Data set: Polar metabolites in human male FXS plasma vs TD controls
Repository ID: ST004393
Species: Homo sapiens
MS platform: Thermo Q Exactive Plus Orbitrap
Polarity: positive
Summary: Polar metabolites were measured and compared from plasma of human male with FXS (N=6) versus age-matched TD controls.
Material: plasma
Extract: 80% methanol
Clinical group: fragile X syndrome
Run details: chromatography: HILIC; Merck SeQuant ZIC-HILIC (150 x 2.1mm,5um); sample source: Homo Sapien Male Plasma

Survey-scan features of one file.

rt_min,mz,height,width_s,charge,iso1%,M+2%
5.01,236.035,4.6e4,11,-,-,-
5.03,161.128,1.4e5,19,-,-,-
5.03,355.368,8.1e4,42,-,-,-
5.03,200.092,7.6e4,17,-,-,-
5.03,383.217,7.6e4,21,-,-,-
5.03,212.084,6.4e4,10,-,-,-
5.03,180.129,5.7e4,32,-,-,-
5.03,400.244,4.9e4,10,-,-,-
5.06,143.118,4.3e5,17,-,-,-
5.06,310.114,9.2e4,49,-,-,-
5.06,125.038,6.6e4,17,-,-,-
5.06,119.049,5.6e4,11,-,-,-
5.06,277.115,5.1e4,16,-,-,-
5.08,182.103,1.5e5,11,-,-,-
5.08,138.043,1.1e5,14,-,-,-
5.08,105.122,7.3e4,36,-,-,-
5.08,89.071,6.7e4,33,-,-,-
5.08,224.139,6.4e4,20,-,-,-
5.08,103.123,5.7e4,19,-,-,-
5.08,421.173,4.9e4,22,-,-,-
5.08,124.041,4.5e4,10,-,-,-
5.11,128.953,1.4e5,17,-,-,-
5.11,164.067,1.4e5,24,-,-,-
5.11,151.086,1.3e5,46,-,-,-
5.11,232.040,1.1e5,21,-,-,-
5.11,87.056,8.3e4,33,-,-,-
5.11,255.243,6.9e4,29,-,-,-
5.11,103.087,6.6e4,20,-,-,-
5.11,147.055,6.2e4,23,-,-,-
5.11,182.084,5.7e4,13,-,-,-
5.11,85.040,5.4e4,9,-,-,-
5.11,178.115,4.9e4,14,-,-,-
5.13,137.059,2.0e5,49,-,-,-
5.13,222.112,1.3e5,43,-,-,-
5.13,208.108,8.7e4,37,-,-,-
5.13,237.123,7.9e4,19,-,-,-
5.13,138.091,6.7e4,36,-,-,-
5.13,131.081,6.5e4,34,-,-,-
5.13,158.165,5.1e4,27,-,-,-
5.13,156.102,4.0e4,6,-,-,-
5.15,175.001,1.7e5,19,-,-,-
5.15,172.097,9.0e4,39,-,-,-
5.15,196.108,5.8e4,23,-,-,-
5.15,244.111,5.1e4,13,-,-,-
5.15,119.060,5.1e4,7,-,-,-
5.15,270.315,4.0e4,10,-,-,-
5.18,200.176,1.3e5,11,-,-,-
5.18,189.113,8.4e4,44,-,-,-
5.18,238.155,7.1e4,14,-,-,-
5.18,117.066,6.0e4,20,-,-,-
5.18,161.071,6.0e4,19,-,-,-
5.18,222.123,5.8e4,17,-,-,-
5.18,142.123,4.0e4,11,-,-,-
5.20,219.083,2.5e5,13,-,-,-
5.23,120.102,1.9e5,19,-,-,-
5.23,184.068,1.3e5,17,-,-,-
5.23,788.608,5.4e4,17,-,-,-
5.23,122.086,4.0e4,10,-,-,-
5.23,240.170,3.9e4,10,-,-,-
5.25,181.039,1.3e5,19,-,-,-
5.25,181.133,4.1e4,19,-,-,-
5.27,192.065,3.4e5,16,-,-,-
5.27,152.070,2.4e5,21,-,-,-
5.27,94.065,2.2e5,21,-,-,-
5.27,132.095,1.4e5,13,-,-,-
5.27,136.076,1.4e5,26,-,-,-
5.27,140.013,1.2e5,21,-,-,-
5.27,182.129,1.1e5,50,-,-,-
5.27,149.128,1.1e5,56,-,-,-
5.27,140.070,9.0e4,37,-,-,-
5.27,217.118,8.1e4,36,-,-,-
5.27,372.186,7.0e4,20,-,-,-
5.27,130.097,6.2e4,30,-,-,-
5.27,162.045,5.2e4,10,-,-,-
5.27,164.082,4.3e4,13,-,-,-
5.27,205.097,4.0e4,14,-,-,-
5.30,269.124,2.8e5,17,-,-,-
5.30,182.058,2.7e5,14,-,-,-
5.30,173.128,1.6e5,34,-,-,-
5.30,145.108,7.8e4,19,-,-,-
5.30,102.066,7.7e4,24,-,-,-
5.30,286.128,5.9e4,9,-,-,-
5.30,163.144,5.5e4,14,-,-,-
5.30,164.070,4.2e4,16,-,-,-
5.32,165.062,1.5e5,23,-,-,-
5.32,428.275,1.0e5,20,-,-,-
5.32,278.247,9.1e4,53,-,-,-
5.32,169.133,8.2e4,32,-,-,-
5.32,73.085,6.9e4,36,-,-,-
5.32,514.311,6.8e4,6,-,-,-
5.32,108.081,5.7e4,13,-,-,-
5.34,221.092,2.6e5,17,-,-,-
5.34,107.967,1.2e5,13,-,-,-
5.37,129.139,2.0e5,29,-,-,-
5.37,187.071,1.6e5,17,-,-,-
5.37,133.099,1.2e5,13,-,-,-
5.37,319.054,1.0e5,14,-,-,-
5.37,226.118,8.8e4,19,-,-,-
5.37,203.081,8.0e4,21,-,-,-
5.37,134.071,5.5e4,10,-,-,-
5.37,202.155,5.1e4,14,-,-,-
5.37,264.191,4.7e4,14,-,-,-
5.37,393.297,4.2e4,16,-,-,-
5.39,132.106,2.6e5,21,-,-,-
5.39,245.149,1.6e5,23,-,-,-
5.39,127.050,1.5e5,9,-,-,-
5.39,107.061,1.5e5,50,-,-,-
5.39,86.094,1.3e5,13,-,-,-
5.39,178.133,1.3e5,105,-,-,-
5.39,316.189,1.1e5,29,-,-,-
5.39,212.139,8.6e4,44,-,-,-
5.39,239.248,8.5e4,34,-,-,-
5.39,208.133,7.9e4,43,-,-,-
5.39,174.097,7.5e4,14,-,-,-
5.39,225.144,7.0e4,14,-,-,-
5.39,161.092,6.8e4,17,-,-,-
5.39,147.149,6.0e4,21,-,-,-
5.39,342.169,4.3e4,10,-,-,-
5.42,85.029,3.7e5,6,-,-,-
5.42,130.123,3.4e5,115,-,-,-
5.42,132.097,2.3e5,24,-,-,-
5.42,227.113,1.9e5,20,-,-,-
5.42,216.084,7.7e4,23,-,-,-
5.42,196.133,7.6e4,20,-,-,-
5.42,203.122,6.6e4,14,-,-,-
5.42,261.121,6.6e4,26,-,-,-
5.42,119.060,5.1e4,10,-,-,-
5.42,186.076,4.9e4,9,-,-,-
5.44,219.170,3.0e5,11,-,-,-
5.44,165.102,1.5e5,34,-,-,-
5.44,188.092,8.6e4,10,-,-,-
5.44,189.159,7.2e4,47,-,-,-
5.44,109.064,6.8e4,11,-,-,-
5.44,127.106,6.1e4,11,-,-,-
5.44,88.095,5.8e4,13,-,-,-
5.44,182.084,5.1e4,10,-,-,-
5.44,182.081,5.1e4,9,-,-,-
5.46,158.081,2.6e5,29,-,-,-
5.46,339.373,1.5e5,56,-,-,-
5.46,125.084,7.2e4,16,-,-,-
5.46,164.070,6.2e4,6,-,-,-
5.46,116.143,5.8e4,29,-,-,-
5.49,198.087,2.7e5,13,-,-,-
5.49,205.119,2.2e5,13,-,-,-
5.49,227.139,9.2e4,23,-,-,-
5.49,150.102,7.8e4,46,-,-,-
5.49,128.090,6.9e4,37,-,-,-
5.49,175.086,6.9e4,39,-,-,-
5.49,249.144,6.7e4,13,-,-,-
5.49,160.062,5.2e4,10,-,-,-
5.51,204.110,2.3e5,10,-,-,-
5.51,182.165,1.2e5,50,-,-,-
5.51,204.087,1.1e5,13,-,-,-
5.51,236.072,8.8e4,6,-,-,-
5.51,209.149,7.7e4,7,-,-,-
5.51,112.095,6.3e4,34,-,-,-
5.51,200.164,5.9e4,14,-,-,-
5.54,145.049,3.7e5,16,-,-,-
5.54,164.067,1.5e5,14,-,-,-
5.54,198.079,1.2e5,16,-,-,-
5.54,134.117,7.2e4,10,-,-,-
5.56,112.051,3.4e5,14,-,-,-
5.56,205.120,2.5e5,19,-,-,-
5.56,123.092,1.9e5,19,-,-,-
5.56,139.106,1.9e5,32,-,-,-
5.56,167.154,1.6e5,42,-,-,-
5.56,616.176,1.3e5,21,-,-,-
5.56,168.149,1.3e5,17,-,-,-
5.56,192.113,1.2e5,33,-,-,-
5.56,103.123,7.6e4,13,-,-,-
5.56,343.200,7.6e4,7,-,-,-
5.58,136.021,1.9e5,86,-,-,-
5.58,174.014,1.7e5,10,-,-,-
5.58,184.064,1.3e5,10,-,-,-
5.58,178.108,6.2e4,7,-,-,-
5.61,176.066,3.1e5,19,-,-,-
5.61,210.079,2.3e5,11,-,-,-
5.61,155.045,1.3e5,10,-,-,-
5.61,333.168,1.2e5,19,-,-,-
5.63,261.087,3.7e5,13,-,-,-
5.63,184.181,1.6e5,34,-,-,-
5.65,247.092,2.4e5,18,-,-,-
5.68,175.071,4.1e5,14,-,-,-
5.68,130.050,2.0e5,17,-,-,-
5.68,124.076,1.9e5,59,-,-,-
5.68,303.191,1.8e5,9,-,-,-
5.68,118.713,1.5e5,16,-,-,-
5.68,204.178,1.4e5,11,-,-,-
5.70,223.165,2.5e5,26,-,-,-
5.70,117.465,1.9e5,17,-,-,-
5.70,187.144,1.2e5,17,-,-,-
5.73,321.201,3.5e5,9,-,-,-
5.73,288.191,3.0e5,16,-,-,-
5.73,176.139,2.9e5,17,-,-,-
5.73,295.201,2.7e5,18,-,-,-
5.73,255.154,2.4e5,18,-,-,-
5.73,212.089,2.0e5,6,-,-,-
5.75,126.066,1.8e5,23,-,-,-
5.75,184.108,1.3e5,53,-,-,-
5.75,194.022,1.2e5,20,-,-,-
5.75,160.076,1.1e5,11,-,-,-
5.77,138.048,3.6e5,17,-,-,-
5.77,216.084,1.6e5,11,-,-,-
5.77,236.072,1.1e5,19,-,-,-
5.80,102.055,4.2e5,16,-,-,-
5.80,118.105,3.2e5,11,-,-,-
5.80,170.060,2.3e5,16,-,-,-
5.80,87.027,1.8e5,14,-,-,-
5.80,222.112,1.8e5,43,-,-,-
5.80,179.063,1.6e5,79,-,-,-
5.80,150.077,1.6e5,10,-,-,-
5.82,174.123,1.5e5,16,-,-,-
5.82,249.102,1.2e5,26,-,-,-
5.84,248.149,2.6e5,17,-,-,-
5.84,116.107,1.9e5,56,-,-,-
5.84,251.117,1.2e5,17,-,-,-
5.84,284.196,1.2e5,49,-,-,-
5.84,158.117,1.2e5,19,-,-,-
5.84,137.046,1.1e5,71,-,-,-
5.87,200.184,1.3e5,91,-,-,-
5.87,186.149,9.5e4,16,-,-,-
5.87,259.190,7.8e4,17,-,-,-
5.87,161.092,7.3e4,10,-,-,-
5.89,191.102,2.0e5,13,-,-,-
5.89,179.154,1.9e5,26,-,-,-
5.89,106.099,1.2e5,13,-,-,-
5.89,143.072,1.0e5,10,-,-,-
5.89,90.055,9.9e4,23,-,-,-
5.89,215.102,8.2e4,17,-,-,-
5.89,333.168,7.2e4,16,-,-,-
5.92,146.980,3.6e5,63,-,-,-
5.92,123.092,1.9e5,64,-,-,-
5.92,208.133,1.3e5,27,-,-,-
5.92,103.087,8.3e4,26,-,-,-
5.92,258.108,8.0e4,16,-,-,-
5.92,203.139,6.5e4,10,-,-,-
5.92,215.081,6.4e4,13,-,-,-
5.92,248.169,5.9e4,13,-,-,-
5.94,339.373,2.0e5,57,-,-,-
5.94,144.065,1.3e5,39,-,-,-
5.94,121.040,1.1e5,17,-,-,-
5.96,100.051,2.7e5,16,-,-,-
5.96,150.077,2.3e5,6,-,-,-
5.96,134.117,1.1e5,47,-,-,-
5.96,199.086,7.1e4,17,-,-,-
5.96,302.120,5.6e4,13,-,-,-
5.99,269.128,8.8e4,13,-,-,-
5.99,201.087,6.8e4,9,-,-,-
5.99,207.017,6.6e4,26,-,-,-
5.99,126.091,6.5e4,14,-,-,-
5.99,111.044,6.3e4,14,-,-,-
5.99,207.124,5.2e4,17,-,-,-
5.99,126.077,4.9e4,11,-,-,-
6.01,165.113,1.5e5,87,-,-,-
6.01,136.043,9.0e4,11,-,-,-
6.01,199.063,8.6e4,10,-,-,-
6.01,134.071,6.8e4,13,-,-,-
6.01,147.149,6.1e4,14,-,-,-
6.03,178.086,3.5e5,16,-,-,-
6.03,169.076,3.1e5,30,-,-,-
6.03,280.139,1.6e5,13,-,-,-
6.03,128.082,1.6e5,64,-,-,-
6.03,244.079,1.5e5,36,-,-,-
6.03,246.108,1.4e5,16,-,-,-
6.03,204.087,1.3e5,50,-,-,-
6.03,183.091,1.1e5,31,-,-,-
6.03,275.160,8.3e4,11,-,-,-
6.03,160.901,7.1e4,13,-,-,-
6.03,160.061,6.7e4,23,-,-,-
6.03,112.039,6.4e4,26,-,-,-
6.03,161.096,6.3e4,27,-,-,-
6.03,146.137,4.7e4,19,-,-,-
6.06,230.140,1.8e5,59,-,-,-
6.06,267.112,1.1e5,29,-,-,-
6.06,170.096,8.2e4,24,-,-,-
6.06,212.105,8.0e4,10,-,-,-
6.06,245.149,8.0e4,17,-,-,-
6.06,161.071,7.2e4,29,-,-,-
6.06,174.160,4.8e4,11,-,-,-
6.06,388.341,4.4e4,10,-,-,-
6.08,130.061,3.8e5,14,-,-,-
6.08,263.081,4.3e4,10,-,-,-
6.11,166.086,3.2e5,19,-,-,-
6.11,173.128,1.2e5,70,-,-,-
6.11,244.049,1.1e5,13,-,-,-
6.11,246.094,1.1e5,13,-,-,-
6.11,228.071,8.3e4,11,-,-,-
6.11,170.064,5.6e4,19,-,-,-
6.13,224.112,8.7e4,33,-,-,-
6.13,261.121,8.3e4,14,-,-,-
6.13,209.149,7.7e4,42,-,-,-
6.13,177.095,5.2e4,14,-,-,-
6.15,151.097,9.9e4,26,-,-,-
6.15,119.085,7.9e4,37,-,-,-
6.15,88.079,6.0e4,14,-,-,-
6.15,112.112,5.3e4,13,-,-,-
6.18,105.111,4.1e5,64,-,-,-
6.18,157.133,2.3e5,126,-,-,-
6.18,128.954,1.7e5,26,-,-,-
6.18,159.076,1.6e5,43,-,-,-
6.18,209.092,1.1e5,63,-,-,-
6.18,295.128,8.4e4,13,-,-,-
6.18,154.053,8.2e4,39,-,-,-
6.18,169.072,7.4e4,27,-,-,-
6.18,212.105,7.3e4,9,-,-,-
6.18,196.107,5.9e4,17,-,-,-
6.18,115.070,5.6e4,10,-,-,-
6.18,108.045,5.3e4,11,-,-,-
6.20,125.107,1.9e5,110,-,-,-
6.20,261.144,1.8e5,20,-,-,-
6.20,204.134,1.8e5,14,-,-,-
6.20,267.058,1.5e5,14,-,-,-
6.20,157.170,7.5e4,43,-,-,-
6.20,88.073,6.8e4,16,-,-,-
6.20,215.139,6.8e4,21,-,-,-
6.20,201.159,6.2e4,7,-,-,-
6.20,296.045,6.0e4,10,-,-,-
6.20,164.128,5.5e4,14,-,-,-
6.23,150.077,3.4e5,46,-,-,-
6.23,182.048,2.0e5,13,-,-,-
6.23,184.108,1.0e5,49,-,-,-
6.23,170.117,7.9e4,33,-,-,-
6.23,114.078,7.7e4,36,-,-,-
6.23,158.165,7.1e4,36,-,-,-
6.23,200.139,5.7e4,10,-,-,-
6.23,177.066,5.4e4,16,-,-,-
6.25,250.093,4.2e5,46,-,-,-
6.25,187.108,2.8e5,37,-,-,-
6.25,99.092,2.5e5,79,-,-,-
6.25,137.071,2.1e5,126,-,-,-
6.25,185.092,2.0e5,37,-,-,-
6.25,153.066,1.9e5,56,-,-,-
6.25,180.088,1.1e5,40,-,-,-
6.25,263.123,8.8e4,19,-,-,-
6.25,188.092,8.7e4,36,-,-,-
6.25,221.092,8.2e4,47,-,-,-
6.25,202.155,6.9e4,23,-,-,-
6.27,74.024,2.5e5,13,-,-,-
6.27,138.066,1.2e5,70,-,-,-
6.27,116.118,7.7e4,44,-,-,-
6.27,316.175,6.9e4,19,-,-,-
6.27,282.202,6.7e4,19,-,-,-
6.30,176.139,5.4e4,10,-,-,-
6.30,163.133,4.5e4,11,-,-,-
6.32,143.118,1.2e5,69,-,-,-
6.32,141.051,7.9e4,34,-,-,-
6.32,149.082,6.7e4,21,-,-,-
6.32,400.243,5.4e4,9,-,-,-
6.35,205.118,2.2e5,23,-,-,-
6.35,178.107,2.0e5,16,-,-,-
6.35,122.071,1.3e5,43,-,-,-
6.35,167.118,1.2e5,53,-,-,-
6.35,172.133,1.0e5,17,-,-,-
6.35,154.050,8.2e4,29,-,-,-
6.35,252.191,7.8e4,43,-,-,-
6.35,116.126,7.5e4,39,-,-,-
6.35,223.107,6.7e4,30,-,-,-
6.35,257.147,6.5e4,10,-,-,-
6.35,259.190,6.3e4,17,-,-,-
6.35,292.186,5.0e4,19,-,-,-
6.37,127.050,4.1e5,14,-,-,-
6.37,219.134,2.8e5,14,-,-,-
6.37,232.040,1.4e5,41,-,-,-
6.37,277.199,1.1e5,71,-,-,-
6.37,142.105,1.1e5,46,-,-,-
6.37,118.134,7.8e4,31,-,-,-
6.37,226.155,5.5e4,6,-,-,-
6.37,156.138,5.4e4,11,-,-,-
6.39,257.074,2.8e5,11,-,-,-
6.39,616.176,2.5e5,16,-,-,-
6.39,760.582,1.9e5,16,-,-,-
6.39,130.105,1.6e5,24,-,-,-
6.39,496.339,1.4e5,37,-,-,-
6.39,782.567,1.3e5,17,-,-,-
6.39,212.084,1.1e5,31,-,-,-
6.39,184.144,9.3e4,56,-,-,-
6.39,120.093,8.2e4,16,-,-,-
6.39,383.217,7.5e4,17,-,-,-
6.39,116.143,7.4e4,44,-,-,-
6.39,112.100,7.0e4,13,-,-,-
6.39,203.102,6.9e4,36,-,-,-
6.39,445.164,6.8e4,14,-,-,-
6.39,138.091,6.8e4,7,-,-,-
6.39,313.175,6.7e4,19,-,-,-
6.39,246.181,6.3e4,9,-,-,-
6.42,118.082,4.1e5,13,-,-,-
6.42,314.138,1.8e5,13,-,-,-
6.42,238.086,1.7e5,13,-,-,-
6.42,222.116,1.4e5,30,-,-,-
6.42,96.068,1.1e5,10,-,-,-
6.42,184.073,1.1e5,31,-,-,-
6.42,186.076,7.7e4,42,-,-,-
6.44,171.090,3.1e5,13,-,-,-
6.44,160.133,2.7e5,14,-,-,-
6.44,183.113,1.6e5,96,-,-,-
6.44,118.093,1.3e5,21,-,-,-
6.44,118.127,9.5e4,16,-,-,-
6.44,112.095,8.0e4,50,-,-,-
6.44,118.045,7.9e4,13,-,-,-
6.44,228.134,7.8e4,27,-,-,-
